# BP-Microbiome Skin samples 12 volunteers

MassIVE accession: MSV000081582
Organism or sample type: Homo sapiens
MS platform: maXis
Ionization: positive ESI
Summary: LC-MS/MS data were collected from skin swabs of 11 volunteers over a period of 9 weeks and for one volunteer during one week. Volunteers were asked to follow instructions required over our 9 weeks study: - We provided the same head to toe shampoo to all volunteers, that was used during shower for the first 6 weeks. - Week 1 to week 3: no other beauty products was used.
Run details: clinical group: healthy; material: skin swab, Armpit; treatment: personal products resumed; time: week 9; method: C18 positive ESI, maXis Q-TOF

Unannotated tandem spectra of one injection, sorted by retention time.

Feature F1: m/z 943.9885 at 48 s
     Mass intensity
 311.0856     0.094
 462.8364     0.133
 482.8144     0.121
 597.9418     0.094
 726.5733     0.174
 768.9644     0.116
 888.8052     0.150
 894.9200     0.106
 906.6976     0.123
 943.9899     1.000

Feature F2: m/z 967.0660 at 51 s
     Mass intensity
 175.9844     0.346
 187.0443     0.401
 315.0776     0.302
 442.9371     0.364
 472.9064     0.315
 827.2424     0.309
 846.2065     0.302
 879.8251     0.358
 922.0022     1.000
 923.0193     0.593

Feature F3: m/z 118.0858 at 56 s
     Mass intensity
 101.0618     0.061
 118.0862     1.000

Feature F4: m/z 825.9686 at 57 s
     Mass intensity
 323.0490     0.639
 447.9169     0.722
 469.9063     0.848
 603.8959     0.959
 619.9809     0.944
 649.8071     1.000
 660.6966     0.625
 673.0993     0.778
 694.9454     0.694
 750.1500     0.722

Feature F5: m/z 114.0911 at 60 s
     Mass intensity
 113.0231     0.182
 114.0590     0.108
 114.0919     1.000
 114.1481     0.068

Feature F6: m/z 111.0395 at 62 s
     Mass intensity
  87.0056     0.896
  97.0300     1.000
  99.0119     0.314

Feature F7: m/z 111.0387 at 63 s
     Mass intensity
  87.0027     0.693
  88.0210     1.000
  96.1080     0.413
  97.0281     0.907
  98.9130     0.640
  99.0109     0.907
  99.8802     0.440
 105.0126     0.733
 109.0413     0.853
 109.1430     0.360

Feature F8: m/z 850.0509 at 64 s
     Mass intensity
 254.8873     0.280
 299.9304     0.428
 391.9298     0.238
 635.8817     0.303
 676.0040     0.244
 719.8583     0.244
 724.1155     0.292
 807.9965     1.000
 809.0029     0.322
 850.0529     0.452

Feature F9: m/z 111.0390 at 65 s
     Mass intensity
  82.0212     0.690
  87.0047     0.976
  88.0206     0.643
  90.0086     0.798
  91.0337     0.762
  99.0110     0.702
 100.0113     0.726
 105.0228     1.000

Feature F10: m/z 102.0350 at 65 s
     Mass intensity
  81.6498     0.292
  84.7870     0.126
  88.0255     1.000
  89.5377     0.224
  99.5309     0.816
  99.5606     0.049

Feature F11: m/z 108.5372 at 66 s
     Mass intensity
  87.0052     0.315
  89.9464     0.249
  95.5145     0.254
  97.5119     0.289
  98.5129     1.000
  99.4158     0.157

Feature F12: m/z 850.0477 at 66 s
     Mass intensity
 334.9221     0.188
 484.7379     0.188
 543.9631     0.180
 563.9784     0.177
 577.7952     0.177
 634.3787     0.199
 675.9947     0.203
 807.8604     0.177
 808.0010     1.000
 809.0643     0.211

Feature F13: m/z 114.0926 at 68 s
     Mass intensity
  76.6159     0.158
  90.4070     0.248
 114.0920     1.000

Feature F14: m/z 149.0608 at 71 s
     Mass intensity
 113.9634     0.394
 125.9610     0.488
 131.9766     0.827
 131.9930     0.134
 149.0612     1.000

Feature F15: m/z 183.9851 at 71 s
     Mass intensity
  84.9600     0.285
  97.9682     0.620
 113.9649     0.380
 116.9710     0.361
 141.9590     0.899
 148.9781     0.291
 159.9699     1.000
 160.9633     0.285
 166.9884     0.279
 177.9883     0.475

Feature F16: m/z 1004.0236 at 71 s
     Mass intensity
 424.7730     0.225
 430.2891     0.144
 461.0501     0.201
 582.0939     0.211
 790.9985     0.234
 807.9732     0.196
 943.6638     0.455
 943.9900     1.000
 944.9943     0.483
 960.4579     0.191

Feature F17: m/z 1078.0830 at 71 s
     Mass intensity
 131.9747     0.295
 157.0830     1.000
 157.1127     0.335
 158.0871     0.439
 159.0873     0.353
 502.7638     0.295
 700.7958     0.312
 728.9753     0.341
 886.7314     0.335
1017.2566     0.347

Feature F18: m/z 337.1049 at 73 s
     Mass intensity
 170.1552     1.000
 205.0111     0.655
 254.2401     0.897
 275.0660     0.448
 297.0747     0.914
 309.0445     0.948
 321.2650     0.638
 321.3149     0.517
 335.2386     0.966

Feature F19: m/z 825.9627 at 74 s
     Mass intensity
 229.9186     0.290
 265.8958     0.358
 337.8935     0.284
 404.8065     0.346
 530.7149     0.321
 581.9500     0.290
 665.0523     0.290
 725.9940     0.278
 822.0308     0.265
 825.9703     1.000

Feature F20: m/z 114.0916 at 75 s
     Mass intensity
 113.9655     0.394
 114.0483     0.386
 114.0912     1.000

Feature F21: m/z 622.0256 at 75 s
     Mass intensity
 270.9406     0.411
 333.9441     0.363
 342.8851     0.301
 448.0054     0.315
 467.9435     0.377
 531.5167     0.411
 546.9482     0.343
 552.8264     0.411
 599.2934     0.308
 622.0303     1.000

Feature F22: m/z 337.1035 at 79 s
     Mass intensity
  95.0895     0.809
 107.0740     0.535
 121.1004     0.631
 137.0816     1.000
 187.0389     0.607
 265.9056     0.488
 291.1259     0.488
 298.0624     0.773
 319.2800     0.500
 335.1877     0.535

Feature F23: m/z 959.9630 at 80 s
     Mass intensity
 203.0661     0.440
 341.8517     0.432
 371.1062     0.384
 556.8630     0.376
 718.2166     0.520
 727.9025     0.496
 824.7002     0.568
 838.9590     0.360
 868.1011     0.376
 959.9702     1.000

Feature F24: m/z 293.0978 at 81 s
     Mass intensity
 104.0736     0.115
 107.0720     0.213
 132.0669     0.418
 134.9672     0.135
 155.0836     0.172
 160.0583     0.447
 178.0580     0.164
 247.0998     0.201
 248.1001     0.221
 293.0944     1.000

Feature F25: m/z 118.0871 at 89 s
     Mass intensity
 100.9978     0.266
 118.0859     1.000

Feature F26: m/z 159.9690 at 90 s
     Mass intensity
  90.9772     0.279
  97.9715     0.356
 117.9621     0.189
 125.9833     0.194
 131.9747     0.270
 136.9513     0.207
 141.9569     0.203
 141.9731     0.194
 142.0887     0.212
 159.9717     1.000

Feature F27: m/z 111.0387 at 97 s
     Mass intensity
  87.0070     0.280
  88.0242     0.515
  96.0114     0.773
  99.0113     0.508
  99.0771     0.151
  99.9457     0.311
  99.9894     0.265
 100.0334     1.000
 100.1180     0.341
 109.0370     0.417

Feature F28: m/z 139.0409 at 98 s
     Mass intensity
  84.9627     0.342
 102.9684     1.000
 116.9623     0.817
 119.0289     0.508
 120.9801     0.475
 139.0390     0.475

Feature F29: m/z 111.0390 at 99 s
     Mass intensity
  79.0147     0.260
  87.0052     0.753
  88.0056     0.918
  92.9460     0.644
  96.0105     0.891
  99.0142     1.000

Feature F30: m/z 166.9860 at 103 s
     Mass intensity
  84.9628     0.492
 139.9809     0.437
 148.9732     0.286
 151.0956     1.000
 153.1388     0.048
 166.9832     0.317

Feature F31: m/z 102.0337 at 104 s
     Mass intensity
  79.0182     0.609
  88.0236     1.000
  97.0300     0.602
  98.0292     0.420
 100.0312     0.449

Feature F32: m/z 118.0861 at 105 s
     Mass intensity
 100.9559     0.422
 105.5225     0.480
 118.0839     1.000

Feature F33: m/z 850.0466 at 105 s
     Mass intensity
 199.0717     0.389
 227.9245     0.405
 288.0103     0.481
 471.9383     0.374
 481.7574     0.427
 609.8854     0.466
 668.5532     0.397
 766.7712     0.382
 807.9942     1.000
 850.0458     0.595

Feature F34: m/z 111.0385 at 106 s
     Mass intensity
  87.0037     0.954
  88.0243     0.954
  91.0717     0.314
  96.0125     1.000
  97.0300     0.640
  99.0142     0.896

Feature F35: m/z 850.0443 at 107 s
     Mass intensity
 343.8134     0.353
 358.9490     0.333
 359.9478     0.367
 373.9915     0.433
 637.1855     0.353
 676.9966     0.387
 717.1512     0.433
 808.0010     1.000
 809.0094     0.467
 850.0520     0.560

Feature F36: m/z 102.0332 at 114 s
     Mass intensity
  88.0224     1.000
  90.5242     0.542
  97.0300     0.491

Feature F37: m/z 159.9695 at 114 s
     Mass intensity
  90.1199     0.040
  90.9446     0.298
  97.9742     0.490
 113.9656     0.371
 115.9820     0.298
 131.9747     0.444
 141.0881     0.464
 141.9561     0.324
 159.9689     1.000

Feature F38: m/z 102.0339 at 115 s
     Mass intensity
  80.0145     0.202
  80.0269     0.190
  80.0607     0.428
  84.9610     0.690
  88.0225     1.000
  90.0237     0.976
  97.0320     0.726
 100.0352     0.595

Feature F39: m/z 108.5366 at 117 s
     Mass intensity
  86.0049     0.803
  87.0042     1.000
  90.9503     0.605
  99.9020     0.224

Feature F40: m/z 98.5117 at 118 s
     Mass intensity
  98.0155     0.563
  98.5114     1.000
  98.5792     0.139
  98.9822     0.344

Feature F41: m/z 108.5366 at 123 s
     Mass intensity
  87.0030     0.198
  94.1072     0.180
  96.0089     0.523
  97.5143     0.523
  98.5123     1.000
  98.7193     0.067
  98.8142     0.053
 106.5173     0.216

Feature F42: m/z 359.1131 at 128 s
     Mass intensity
  95.0856     0.504
 140.1546     0.473
 163.0750     1.000
 204.1723     0.519
 221.0593     0.565
 228.0896     0.382
 252.0389     0.397
 258.1187     0.489
 313.1152     0.527
 341.1793     0.435

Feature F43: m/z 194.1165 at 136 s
     Mass intensity
 113.9613     0.615
 137.0607     0.680
 138.0703     0.603
 149.0145     0.077
 151.9506     0.680
 154.0357     0.820
 175.0942     0.603
 179.0940     1.000
 194.1170     0.897

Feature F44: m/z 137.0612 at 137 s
     Mass intensity
 118.9703     0.424
 119.9655     0.408
 137.0628     1.000

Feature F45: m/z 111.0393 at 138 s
     Mass intensity
  87.0042     0.861
  91.0280     1.000
  92.9863     0.696
  99.0119     0.987
 100.0034     0.494

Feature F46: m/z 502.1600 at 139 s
     Mass intensity
 137.0606     0.553
 192.0802     0.521
 211.0204     0.660
 317.0850     0.510
 339.2616     0.468
 366.7646     0.425
 395.1181     0.500
 420.7592     0.521
 483.9634     0.596
 502.1562     1.000

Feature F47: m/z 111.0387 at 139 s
     Mass intensity
  91.0242     0.085
  95.4581     0.047
  96.0086     0.458
  98.5120     1.000
  99.0159     0.442
 107.5147     0.101
 108.5353     0.644

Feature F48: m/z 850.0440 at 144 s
     Mass intensity
 208.9665     0.362
 233.0824     0.376
 247.2366     0.383
 273.0784     0.450
 387.0241     0.342
 425.0559     0.362
 457.8885     0.349
 762.0065     0.376
 763.8788     0.349
 807.9977     1.000

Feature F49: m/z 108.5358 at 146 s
     Mass intensity
  86.0112     1.000
  90.9484     0.960
  96.0105     0.693
 104.9902     0.800

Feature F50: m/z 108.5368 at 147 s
     Mass intensity
  87.0033     0.402
  97.5135     0.305
  98.5114     1.000
 106.5173     0.155

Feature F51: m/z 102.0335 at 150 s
     Mass intensity
  78.9352     0.129
  79.0165     0.080
  85.0306     0.399
  88.0243     1.000

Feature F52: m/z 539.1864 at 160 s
     Mass intensity
 138.0608     0.209
 175.0414     0.188
 193.1616     0.197
 321.9243     0.185
 390.8304     0.215
 416.0624     0.191
 428.0238     0.212
 506.9576     0.206
 507.5029     0.194
 539.1864     1.000

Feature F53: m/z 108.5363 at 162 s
     Mass intensity
  96.0065     1.000
  99.0217     0.684
 103.0599     0.354

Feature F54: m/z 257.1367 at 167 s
     Mass intensity
 149.1382     0.136
 160.1169     0.159
 194.1880     0.133
 221.0799     0.201
 222.1186     0.197
 224.0663     0.167
 225.0434     0.197
 240.1210     0.121
 241.2621     0.170
 257.1353     1.000

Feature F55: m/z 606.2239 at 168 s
     Mass intensity
 291.0919     0.625
 310.1147     0.563
 325.1067     0.584
 339.0199     0.573
 377.0654     0.604
 424.2200     0.552
 431.0645     0.552
 433.9792     0.532
 558.3083     0.677
 606.2211     1.000

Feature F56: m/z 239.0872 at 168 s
     Mass intensity
 109.0973     0.098
 133.0869     0.089
 169.0420     0.111
 195.1255     0.092
 198.1444     0.083
 199.0633     0.077
 219.0628     0.109
 220.1174     0.098
 227.9574     0.094
 239.0904     1.000

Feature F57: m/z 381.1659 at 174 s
     Mass intensity
 176.9931     0.441
 248.1312     0.613
 263.1282     0.451
 272.1592     0.648
 343.1023     0.414
 345.1477     0.720
 346.1488     1.000
 356.2048     0.451
 364.1500     0.774
 379.2186     0.477

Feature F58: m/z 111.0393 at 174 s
     Mass intensity
  87.0033     0.693
  88.0224     1.000
  99.0147     0.559
  99.9258     0.189
 104.0918     0.047

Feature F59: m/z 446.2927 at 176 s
     Mass intensity
 103.0923     0.389
 147.0747     0.389
 209.1159     0.428
 285.0928     0.381
 314.9928     0.500
 404.9265     0.373
 429.2808     1.000
 430.2701     0.421
 430.9575     0.373
 446.2941     0.968

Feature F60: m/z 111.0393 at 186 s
     Mass intensity
  87.0052     0.866
  88.0243     0.866
  97.0280     1.000

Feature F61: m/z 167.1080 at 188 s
     Mass intensity
  89.0606     0.370
  90.9105     0.480
 144.0003     0.441
 149.0801     0.362
 150.0769     0.441
 151.0985     1.000

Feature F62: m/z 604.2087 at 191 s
     Mass intensity
 185.0512     0.444
 186.0586     0.384
 208.0765     0.345
 217.0900     0.484
 225.1001     0.389
 305.1219     0.378
 440.1506     0.322
 496.1971     0.317
 541.2168     0.356
 604.2061     1.000

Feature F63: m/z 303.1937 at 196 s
     Mass intensity
 107.0843     0.472
 113.0634     0.496
 127.0745     0.599
 129.0903     0.630
 130.0486     1.000
 137.0979     0.496
 141.0929     0.496
 149.0437     0.527
 191.1062     0.504
 267.1603     0.897

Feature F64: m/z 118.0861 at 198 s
     Mass intensity
 116.9624     0.120
 116.9774     0.171
 117.9642     0.168
 118.0864     1.000
 118.1122     0.164

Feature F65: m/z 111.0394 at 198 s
     Mass intensity
  79.0164     0.983
  88.0354     0.983
  93.0400     0.305
  96.0144     0.949
  99.0119     1.000
 101.0278     0.271

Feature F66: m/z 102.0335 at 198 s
     Mass intensity
  84.9573     0.409
  88.0228     1.000
  97.0271     0.583
  99.8782     0.078

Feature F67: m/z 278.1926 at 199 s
     Mass intensity
 107.0514     0.550
 191.0868     0.350
 218.1076     0.442
 220.9351     0.392
 221.9438     0.375
 233.1309     0.342
 236.0172     0.458
 262.1360     0.367
 265.0763     0.408
 278.1885     1.000

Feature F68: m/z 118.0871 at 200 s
     Mass intensity
  88.6502     0.133
 118.0863     1.000

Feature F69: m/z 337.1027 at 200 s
     Mass intensity
  83.0895     0.469
 134.1116     0.635
 136.8419     0.626
 164.1211     0.574
 165.1286     0.461
 195.1005     0.469
 209.1158     0.452
 307.0975     0.452
 319.1129     0.469
 337.1044     1.000

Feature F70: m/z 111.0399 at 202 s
     Mass intensity
  87.0029     0.393
  88.0242     1.000
  99.0165     0.510
 102.0353     0.365
 109.0391     0.621

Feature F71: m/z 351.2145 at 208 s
     Mass intensity
 140.0771     0.302
 182.0512     0.240
 232.0881     0.274
 236.0999     0.257
 332.2174     0.374
 333.0476     0.313
 333.2109     0.246
 335.2716     0.296
 349.2032     0.357
 351.2124     1.000

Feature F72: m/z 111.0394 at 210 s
     Mass intensity
  97.0241     1.000
  98.8616     0.504
  98.8774     0.248
  99.0145     0.653
 100.0809     0.240
 100.1187     0.331
 100.1327     0.471

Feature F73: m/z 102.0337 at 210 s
     Mass intensity
  86.0695     0.441
  88.0237     1.000
  97.0241     0.559
 100.0312     0.543

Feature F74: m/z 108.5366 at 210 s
     Mass intensity
  87.0052     0.317
  97.5168     0.400
  97.5319     0.255
  98.0155     0.361
  98.5139     1.000

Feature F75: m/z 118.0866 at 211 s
     Mass intensity
 100.0273     0.161
 107.5188     0.254
 118.0886     1.000

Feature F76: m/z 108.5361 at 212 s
     Mass intensity
  77.9966     0.103
  86.1229     0.353
  97.5173     0.485
  98.0174     0.566
  98.5116     1.000

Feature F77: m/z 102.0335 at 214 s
     Mass intensity
  79.0191     0.459
  88.0231     0.950
  97.0293     1.000

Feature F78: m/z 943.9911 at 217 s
     Mass intensity
 250.1676     0.345
 327.0846     0.339
 408.1569     0.345
 424.4860     0.339
 453.2843     0.327
 478.0686     0.327
 513.1802     0.309
 599.1617     0.382
 753.1147     0.315
 943.9943     1.000

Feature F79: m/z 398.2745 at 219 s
     Mass intensity
 129.0887     0.549
 147.1009     0.323
 209.1186     0.279
 235.1627     0.301
 267.2231     0.270
 319.1128     0.274
 326.8761     0.270
 379.0558     0.279
 381.2529     0.288
 398.2744     1.000

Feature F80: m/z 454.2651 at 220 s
     Mass intensity
 118.0894     0.341
 165.0902     0.383
 167.1116     0.371
 173.0812     0.425
 349.2009     0.401
 374.9028     0.407
 378.0502     0.413
 393.9570     0.407
 396.1380     0.359
 454.2655     1.000

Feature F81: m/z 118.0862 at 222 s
     Mass intensity
  87.9720     0.240
 118.0859     1.000

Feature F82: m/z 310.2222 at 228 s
     Mass intensity
 147.1015     0.881
 149.0946     0.290
 183.1578     0.363
 192.1325     0.311
 231.0835     0.337
 237.0965     0.285
 290.2141     0.871
 291.2106     0.435
 308.2230     1.000
 310.2226     0.580

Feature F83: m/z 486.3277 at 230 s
     Mass intensity
 131.0717     0.727
 177.1094     1.000
 181.1294     0.818
 231.0864     0.662
 235.0742     0.662
 265.1635     0.740
 296.0542     0.727
 317.0847     0.753
 387.4304     0.857
 467.2338     0.675

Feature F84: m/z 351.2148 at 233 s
     Mass intensity
  89.0624     0.237
 103.0778     0.274
 125.1012     0.256
 189.1380     0.301
 191.1293     0.507
 203.0007     0.260
 217.0812     0.256
 269.1830     0.292
 311.1974     0.274
 351.2118     1.000

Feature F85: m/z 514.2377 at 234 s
     Mass intensity
 117.0871     0.483
 124.0872     0.614
 143.1070     0.435
 173.0745     0.917
 217.1144     0.531
 218.1126     0.572
 263.0927     0.441
 497.2132     0.800
 499.2217     0.510
 514.2399     1.000

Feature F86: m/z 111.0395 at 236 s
     Mass intensity
  88.0245     0.857
  96.0085     0.857
  97.0103     0.624
  97.0280     0.247
 103.0519     1.000
 111.0389     0.818

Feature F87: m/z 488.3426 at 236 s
     Mass intensity
  75.8867     0.301
  91.0735     0.253
 173.0927     0.319
 241.0769     0.272
 279.1660     0.277
 365.2508     0.333
 371.0330     0.305
 447.1976     0.258
 454.3642     0.296
 488.3420     1.000

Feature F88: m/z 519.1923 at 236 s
     Mass intensity
  89.0586     0.430
 140.0627     0.465
 187.0741     0.465
 243.1555     0.486
 290.0684     0.423
 333.1342     0.423
 378.2667     0.373
 404.4824     0.465
 491.2763     0.430
 519.1966     1.000

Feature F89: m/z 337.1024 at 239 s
     Mass intensity
 103.0740     0.413
 149.0581     0.444
 151.0817     0.580
 167.0730     0.492
 241.1571     0.413
 296.8997     0.580
 301.1657     0.444
 317.0493     0.389
 320.2929     0.452
 337.1034     1.000

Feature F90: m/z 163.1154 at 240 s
     Mass intensity
  80.9471     0.400
  84.9609     0.509
 105.0329     1.000
 125.9854     0.473
 127.0934     0.573
 143.9953     0.546
 145.1067     0.418
 149.0653     0.555
 155.1230     0.055
 163.1166     0.764

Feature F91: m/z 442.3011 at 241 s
     Mass intensity
 103.0763     0.379
 104.0779     0.065
 131.1063     0.068
 133.0845     0.117
 147.0992     0.183
 161.1162     0.074
 191.1225     0.067
 247.1363     0.077
 410.1271     0.067
 442.3011     1.000

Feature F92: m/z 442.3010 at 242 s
     Mass intensity
 103.0753     0.219
 104.0796     0.046
 117.0871     0.055
 147.1017     0.163
 148.1082     0.073
 191.1244     0.062
 191.1528     0.050
 226.0854     0.045
 298.1274     0.052
 442.3004     1.000

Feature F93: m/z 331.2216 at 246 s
     Mass intensity
 105.0512     0.392
 108.0884     0.461
 130.0487     0.909
 137.0954     0.434
 148.0791     0.503
 149.0590     1.000
 150.0645     0.413
 251.1589     0.545
 301.0933     0.392
 313.2064     0.531

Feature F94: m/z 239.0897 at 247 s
     Mass intensity
  99.1147     0.468
 105.0357     1.000
 132.9217     0.048
 133.0891     0.444
 163.0699     0.411
 220.1333     0.436

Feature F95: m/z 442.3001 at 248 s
     Mass intensity
 148.1179     0.514
 161.0565     1.000
 191.1115     0.522
 203.0177     0.514
 218.1603     0.567
 274.0480     0.595
 320.9050     0.613
 370.2293     0.559
 378.3092     0.613
 440.2839     0.469

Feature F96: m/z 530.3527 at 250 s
     Mass intensity
  93.0706     0.112
 103.0759     0.232
 104.0775     0.110
 117.0935     0.110
 385.2423     0.125
 429.2800     0.105
 484.1641     0.151
 491.0867     0.120
 498.9905     0.120
 530.3558     1.000

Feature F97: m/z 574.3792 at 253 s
     Mass intensity
 103.0750     0.345
 140.0663     0.595
 147.1036     0.411
 175.1020     0.303
 187.0932     0.292
 217.1457     0.315
 281.1891     0.369
 485.1535     0.303
 519.1646     0.303
 574.3785     1.000

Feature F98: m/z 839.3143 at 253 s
     Mass intensity
 143.1118     0.329
 251.0859     0.686
 255.0522     0.628
 297.1877     0.333
 317.0814     0.386
 361.1163     0.409
 569.1230     1.000
 570.1324     0.510
 626.2482     0.310
 839.3167     0.824

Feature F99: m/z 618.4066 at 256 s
     Mass intensity
 103.0735     0.189
 130.0995     0.205
 133.0891     0.222
 140.0627     0.185
 147.9510     0.185
 174.0827     0.185
 203.0687     0.175
 397.0565     0.175
 416.1556     0.252
 618.4020     1.000

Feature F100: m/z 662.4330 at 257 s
     Mass intensity
  89.0605     0.347
 115.0759     0.353
 137.0908     0.382
 185.0809     0.341
 223.1418     0.329
 331.0331     0.318
 559.9862     0.394
 618.8625     0.371
 651.3431     0.371
 662.4316     1.000
